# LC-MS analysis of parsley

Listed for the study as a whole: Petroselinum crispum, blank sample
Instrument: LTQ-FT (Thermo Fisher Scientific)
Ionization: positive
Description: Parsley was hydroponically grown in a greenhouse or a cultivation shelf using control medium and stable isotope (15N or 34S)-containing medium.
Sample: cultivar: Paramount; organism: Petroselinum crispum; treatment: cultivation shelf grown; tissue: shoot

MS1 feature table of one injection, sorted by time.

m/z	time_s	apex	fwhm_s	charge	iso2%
445.2288	1577	4.8e4	18	-	-
240.1446	1577	3.0e4	23	-	-
575.2580	1577	2.9e4	15	2	-
339.1558	1577	2.7e4	10	1	-
471.1911	1577	1.6e4	15	1	-
414.1978	1582	2.4e4	20	-	-
572.1411	1582	2.4e4	12	-	-
305.1211	1587	2.8e4	12	1	-
282.1550	1587	2.3e4	10	-	-
300.1656	1592	1.1e5	20	1	-
448.2187	1595	3.4e4	20	-	-
493.1937	1595	2.6e4	15	2	-
603.2273	1595	1.9e4	15	-	-
540.1446	1597	7.0e4	12	1	4
239.0588	1597	5.0e4	15	1	-
305.1214	1597	3.4e4	15	1	-
223.1180	1597	2.7e4	32	1	-
480.1593	1597	1.8e4	12	2	-
564.1353	1600	5.6e4	17	1	-
350.0911	1602	9.3e4	10	1	-
325.1136	1602	5.0e4	12	1	-
495.1126	1602	1.5e4	15	1	-
575.2581	1605	1.0e5	17	2	-
489.1934	1605	9.4e4	22	1	-
240.1446	1605	6.3e4	14	1	-
582.2465	1605	6.1e4	14	-	-
223.1181	1605	5.8e4	12	1	-
261.0740	1605	5.0e4	14	1	4
720.2526	1605	4.3e4	19	1	5
585.2421	1605	3.3e4	17	2	-
467.2113	1605	2.6e4	14	1	-
711.3051	1605	2.5e4	19	1	-
691.2991	1605	2.2e4	17	1	-
280.1398	1605	2.0e4	14	-	-
353.1471	1605	1.9e4	24	2	-
403.1377	1607	2.1e4	17	-	-
496.1458	1607	1.6e4	24	1	-
494.2025	1609	2.3e4	12	2	-
291.0847	1609	1.7e4	12	-	-
414.1976	1614	3.6e4	17	1	-
